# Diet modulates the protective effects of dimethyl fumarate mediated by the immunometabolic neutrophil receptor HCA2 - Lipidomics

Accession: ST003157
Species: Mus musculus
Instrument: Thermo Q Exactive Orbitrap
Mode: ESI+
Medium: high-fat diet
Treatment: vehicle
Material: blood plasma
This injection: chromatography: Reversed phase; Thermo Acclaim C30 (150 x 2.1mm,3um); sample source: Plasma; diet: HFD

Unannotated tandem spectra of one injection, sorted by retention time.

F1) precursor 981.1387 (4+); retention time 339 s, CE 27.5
Peak m/z: 309.2796 310.2826 371.2265 1922.1318 283.1753 1619.3109 1224.9764 1276.1566 1340.4448 327.2019 646.8993 428.5530
intensity: 100 25 7 6 6 6 6 5 5 5 5 4

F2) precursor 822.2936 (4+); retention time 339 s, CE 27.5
Peak m/z: 309.2799 310.2831 804.5611 2808.2505 1628.3929 283.2643 307.2649 514.6936 861.4305 645.6981 658.1784 490.6361 283.1771 225.4824
intensity: 100 18 6 5 5 5 5 4 4 4 4 4 3 3

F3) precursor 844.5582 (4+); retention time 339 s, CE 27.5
Peak m/z: 309.2794 310.2824 785.4788 661.4742 844.5483 508.4240 1728.0609 1467.4679 1890.4869 611.2275
intensity: 100 16 11 7 5 4 4 4 4 4

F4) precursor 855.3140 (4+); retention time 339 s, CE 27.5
Peak m/z: 309.2794 651.3857 310.2827 309.2440 2829.3435 2774.0583 1830.4966 858.8453 763.9839 656.7034 440.4229 372.1542 321.0862 307.2630 314.2028 239.1507
intensity: 100 25 18 9 7 6 6 5 5 5 4 4 4 4 4 3

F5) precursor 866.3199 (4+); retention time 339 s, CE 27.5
Peak m/z: 309.2799 310.2838 508.5032 3424.4836 3303.4321 283.2658 726.1566 580.9252 279.7892 245.8481
intensity: 100 17 8 7 7 6 6 5 4 4

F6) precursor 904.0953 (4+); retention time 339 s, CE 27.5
Peak m/z: 309.2798 310.2841 283.2630 1830.8229 371.2303 669.5288 604.5573 302.1869
intensity: 100 19 7 7 5 5 5 4

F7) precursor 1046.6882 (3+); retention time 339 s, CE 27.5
Peak m/z: 309.2799 310.2817 2970.6738 307.2618 550.4010
intensity: 100 15 13 10 9

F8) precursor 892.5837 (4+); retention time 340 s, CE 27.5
Peak m/z: 309.2796 310.2837 1529.2560 508.5023 807.1025 1387.9869 508.4344 283.1768 865.0394 598.0864 371.2315 642.6744 443.3459
intensity: 100 19 9 9 9 9 8 8 8 7 7 7 6

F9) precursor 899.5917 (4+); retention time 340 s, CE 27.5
Peak m/z: 309.2795 310.2828 2929.2678 1879.3711 1665.4147 1356.9988 667.3531 307.2683 438.8218 290.4248 390.9251 250.2208
intensity: 100 20 8 6 6 6 5 5 5 4 4 4

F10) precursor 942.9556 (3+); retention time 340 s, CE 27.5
Peak m/z: 309.2799 307.2643 310.2831 508.4439 1267.1606 463.6260 221.1413
intensity: 100 20 19 12 9 8 6

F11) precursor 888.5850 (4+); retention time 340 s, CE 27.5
Peak m/z: 309.2796 310.2830 2932.6453 1007.2781 508.4666 972.8368 654.5355 391.5179 969.6387 648.0118 663.9338 373.1937 301.1265
intensity: 100 16 10 9 7 7 7 6 6 6 6 6 5

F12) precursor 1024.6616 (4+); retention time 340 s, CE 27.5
Peak m/z: 309.2805 1358.8284 2918.9697 1643.5640 581.2621 488.7307 634.0355 310.2830 311.5371
intensity: 100 20 18 17 17 15 14 13 12

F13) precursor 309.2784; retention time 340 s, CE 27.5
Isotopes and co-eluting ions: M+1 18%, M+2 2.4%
Peak m/z: 309.2794 91.9506 271.1609 114.1305 112.9109 72.0765
intensity: 100 77 60 51 49 43

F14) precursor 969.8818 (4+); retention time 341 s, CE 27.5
Peak m/z: 309.2798 310.2823 3290.8721 3589.8455 461.2081 283.1760 615.2072 547.7476 284.4090 414.6205
intensity: 100 20 7 6 6 6 6 5 5 4

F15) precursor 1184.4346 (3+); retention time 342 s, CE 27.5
Peak m/z: 309.2792 310.2817 2132.5537 2078.3784 2032.6053 616.0446 531.1579 540.3371 346.2419 310.6556 246.0882
intensity: 100 26 22 21 21 17 16 16 16 15 14

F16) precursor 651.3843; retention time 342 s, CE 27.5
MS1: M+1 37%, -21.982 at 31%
Peak m/z: 651.3850 91.9501 223.0198 508.3628 91.9555 508.4323 132.9875 116.9926 62.9821 104.9926 503.9519 221.0047 337.2368 57.9973
intensity: 100 18 8 8 6 6 5 5 5 5 5 5 4 3

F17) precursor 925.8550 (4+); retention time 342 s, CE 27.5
Peak m/z: 309.2797 337.2748 310.2831 283.1759 371.2321 335.2929 311.2838 463.2528 414.8373 415.2533
intensity: 100 53 23 9 5 5 4 4 4 3

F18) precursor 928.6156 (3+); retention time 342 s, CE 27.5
Peak m/z: 309.2794 310.2842 307.2623 508.4883 1795.5129 1024.4741 465.4351 496.2437 202.7226
intensity: 100 18 12 11 10 9 8 7 6

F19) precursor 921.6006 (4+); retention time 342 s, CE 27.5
Peak m/z: 309.2792 310.2828 2530.3362 1897.6896 566.4399 683.4652 283.2639 281.4614 304.1687
intensity: 100 20 10 10 8 7 6 6 6

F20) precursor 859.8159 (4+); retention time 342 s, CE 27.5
Peak m/z: 309.2795 310.2829 283.2644 2068.0803 573.2769 1890.0850 911.5547 598.1085 281.5635 241.9244
intensity: 100 21 16 13 13 11 10 9 8 6

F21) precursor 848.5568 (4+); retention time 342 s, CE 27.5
Peak m/z: 309.2789 283.2646 310.2821 508.1918 706.8362 1448.6216 1465.4135 311.1003 540.5769
intensity: 100 18 17 17 16 16 15 13 12

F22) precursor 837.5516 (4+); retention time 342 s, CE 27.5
Peak m/z: 309.2796 2489.6960 310.2822 283.2638 1998.6208 2579.4204 1165.5807 515.5566 481.8402 383.7465 296.0502 503.3105 295.7663
intensity: 100 18 15 15 12 12 12 10 9 9 9 9 9

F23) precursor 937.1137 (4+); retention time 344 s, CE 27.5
Peak m/z: 309.2794 310.2833 283.1762 327.2032 2971.0647 3513.8630 415.2570 371.2295 503.3107 1183.7643 508.1588 307.2607 621.6947 502.3819 459.2787 448.5202 272.7681
intensity: 100 24 8 7 6 5 5 5 4 4 4 4 4 4 3 3 3

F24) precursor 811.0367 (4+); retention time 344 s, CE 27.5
Peak m/z: 309.2794 310.2829 1642.2692 307.2636 890.2674 527.0193 624.6268 283.2640 287.1512 308.2676
intensity: 100 16 5 5 5 4 4 4 3 3

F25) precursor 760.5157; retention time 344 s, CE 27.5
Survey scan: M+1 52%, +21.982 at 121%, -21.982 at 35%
Peak m/z: 148.0043 502.2621 184.0744 91.9517 89.0600 484.2527 395.2577 133.0862 246.7860 507.9626 729.6028 309.2783 283.2617 752.2776 465.4584 545.1565
intensity: 100 16 12 12 9 7 5 4 4 4 4 3 3 3 3 3

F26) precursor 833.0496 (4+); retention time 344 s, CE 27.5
Peak m/z: 309.2792 310.2831 1325.2616 692.5966 2163.3323 927.1563 283.2640 970.3818 346.7609 360.2636 302.3688
intensity: 100 14 5 4 4 4 4 4 3 3 3

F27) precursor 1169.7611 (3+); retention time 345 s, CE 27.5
Peak m/z: 309.2799 1235.5500 1588.2634 3387.6094 1491.5967 1054.2644 413.6034 552.5602 256.9856
intensity: 100 24 22 22 21 19 17 17 14

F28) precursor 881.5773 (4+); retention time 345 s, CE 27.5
Peak m/z: 309.2794 310.2835 283.2646 1071.7532 1888.7635 508.4275 392.7139
intensity: 100 18 13 10 9 9 7

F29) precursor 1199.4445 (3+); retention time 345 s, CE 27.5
Peak m/z: 309.2786 2821.0942 310.2849 1477.3932 503.2107 508.3752 742.2056
intensity: 100 34 29 26 26 26 24

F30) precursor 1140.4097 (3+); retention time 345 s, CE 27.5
Peak m/z: 309.2796 1459.8521 2689.7302 259.5843 324.9484
intensity: 100 26 22 16 15

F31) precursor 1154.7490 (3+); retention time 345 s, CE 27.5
Peak m/z: 309.2789 2703.0942 310.2840 677.5060 721.7972 2529.4766 1426.4069 556.7812 538.8265 391.1758 316.2752
intensity: 100 26 25 24 24 23 23 22 18 17 16

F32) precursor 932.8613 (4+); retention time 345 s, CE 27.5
Peak m/z: 309.2799 782.5022 310.2835 1429.1760 1378.6583 928.5265 286.0968
intensity: 100 40 29 13 13 12 9

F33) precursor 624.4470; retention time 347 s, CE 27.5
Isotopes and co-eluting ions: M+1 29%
Peak m/z: 91.9495 91.9553 596.1205 383.7027 346.1516 249.7588 208.1276 236.0555 82.0713
intensity: 100 73 43 41 38 37 34 34 32

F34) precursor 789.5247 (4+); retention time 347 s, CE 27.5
Peak m/z: 309.2795 310.2826 508.2992 941.6130 1231.8381 283.2645 674.7166 1232.2975 555.9686 354.3063 365.5132 434.5913 272.8910 426.4900 238.2420 311.2851 309.1914 320.5432
intensity: 100 23 7 6 5 5 4 4 4 4 4 4 4 4 4 3 3 3

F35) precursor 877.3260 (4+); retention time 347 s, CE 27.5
Peak m/z: 309.2796 310.2825 2143.8735 853.2785 416.1526 490.2278 464.6668 272.2404
intensity: 100 20 8 7 6 5 5 5

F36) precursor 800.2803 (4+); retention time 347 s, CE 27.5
Peak m/z: 309.2795 310.2824 782.5717 2556.1848 1037.6664 920.7028 750.9376 694.5865 307.2607 427.9445 464.0425 560.7436 471.4851
intensity: 100 20 13 7 5 5 5 5 5 4 4 4 4

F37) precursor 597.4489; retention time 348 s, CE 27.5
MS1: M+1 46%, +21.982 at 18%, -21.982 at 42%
Peak m/z: 597.4512 91.9524 403.0757 279.2227 243.7926 119.1147 510.3790
intensity: 100 40 9 7 7 7 7

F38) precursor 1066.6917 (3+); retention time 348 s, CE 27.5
Peak m/z: 309.2810 2168.3079 962.7557 1309.9794 1087.8311 220.6778 271.4833
intensity: 100 34 34 30 26 19 19

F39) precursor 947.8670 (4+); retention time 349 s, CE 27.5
Peak m/z: 309.2799 310.2834 2151.7561 1808.6315 1539.1553 693.0661 479.0761 611.2430 334.0192 301.9863
intensity: 100 26 10 10 10 9 8 8 7 6

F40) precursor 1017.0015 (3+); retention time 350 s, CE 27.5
Peak m/z: 309.2793 310.2838 1455.3396 827.8121 2174.1560 953.6686 654.4404 307.2633 414.9229 324.0057 346.0278 214.4932 213.2786
intensity: 100 20 8 8 8 7 7 6 6 6 5 5 5

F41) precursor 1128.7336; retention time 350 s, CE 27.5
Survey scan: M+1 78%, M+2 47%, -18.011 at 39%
Peak m/z: 609.2751 665.3311 91.9534 461.2162 721.3916 563.2257 603.1873 657.1846 209.8964 785.2975 219.1764 132.0474 265.9325 512.9709
intensity: 100 59 57 42 41 32 22 21 20 19 19 18 18 18

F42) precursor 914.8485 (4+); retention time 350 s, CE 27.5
Peak m/z: 309.2792 310.2828 2958.9382 1670.6885 307.2648 3021.4929 375.2026 599.1639 283.1771 427.6973 327.2022 385.5610 283.2629
intensity: 100 19 6 6 5 5 5 4 4 4 4 4 4

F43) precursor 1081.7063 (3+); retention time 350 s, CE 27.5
Peak m/z: 309.2804 1261.5609 726.4180 631.5988 696.9022 407.5966 283.2637 481.0075
intensity: 100 38 30 30 28 26 26 25

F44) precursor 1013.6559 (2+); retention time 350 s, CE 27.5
Peak m/z: 309.2792 711.0858 1219.4253 732.8353 297.3369 708.7047 508.0133 305.1508 431.0366 325.6161 222.9855 146.2690
intensity: 100 31 31 30 30 29 25 25 24 22 20 14

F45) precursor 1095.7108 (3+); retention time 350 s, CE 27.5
Peak m/z: 309.2800 2427.9282 508.5240 1050.0695 2593.7747 462.7167 1074.3135 444.8142 366.4826 318.2614 240.3331 229.7914 268.2945 248.4682
intensity: 100 43 39 38 37 36 35 28 27 26 25 25 24 22

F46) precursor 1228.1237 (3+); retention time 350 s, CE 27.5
Peak m/z: 309.2797 3069.4375 1087.6096 1114.0215 475.0412 335.1213
intensity: 100 49 40 28 25 25

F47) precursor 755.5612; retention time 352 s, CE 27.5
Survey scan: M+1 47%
Peak m/z: 91.9538 89.0600 91.9477 553.7305 662.7756 133.0866 330.7877 619.0834 134.8326 65.0078 67.0706
intensity: 100 74 58 41 38 36 33 29 28 24 23

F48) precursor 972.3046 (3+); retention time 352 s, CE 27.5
Peak m/z: 309.2793 307.2639 1697.7007 911.6476 688.3253 310.2824 320.1737 432.6184 331.1768 404.2254 228.6314 215.9704 217.7157
intensity: 100 16 14 12 12 9 9 9 8 8 8 7 7

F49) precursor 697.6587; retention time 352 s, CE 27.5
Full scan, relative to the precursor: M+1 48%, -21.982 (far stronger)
Peak m/z: 360.3246 360.2795 91.9512
intensity: 100 4 4

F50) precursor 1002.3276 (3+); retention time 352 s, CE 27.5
Peak m/z: 309.2794 310.2843 307.2622 2565.6475 1819.3594 1968.7579 1355.3738 553.2548 930.9384 718.9955 223.3551 391.4165 264.5982
intensity: 100 11 10 7 6 6 5 5 4 4 4 4 3

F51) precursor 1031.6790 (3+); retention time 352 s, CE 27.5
Peak m/z: 309.2792 310.2837 2404.0859 1687.3114 1564.2206 2014.0463 280.9438 368.2375
intensity: 100 15 8 8 7 7 5 4
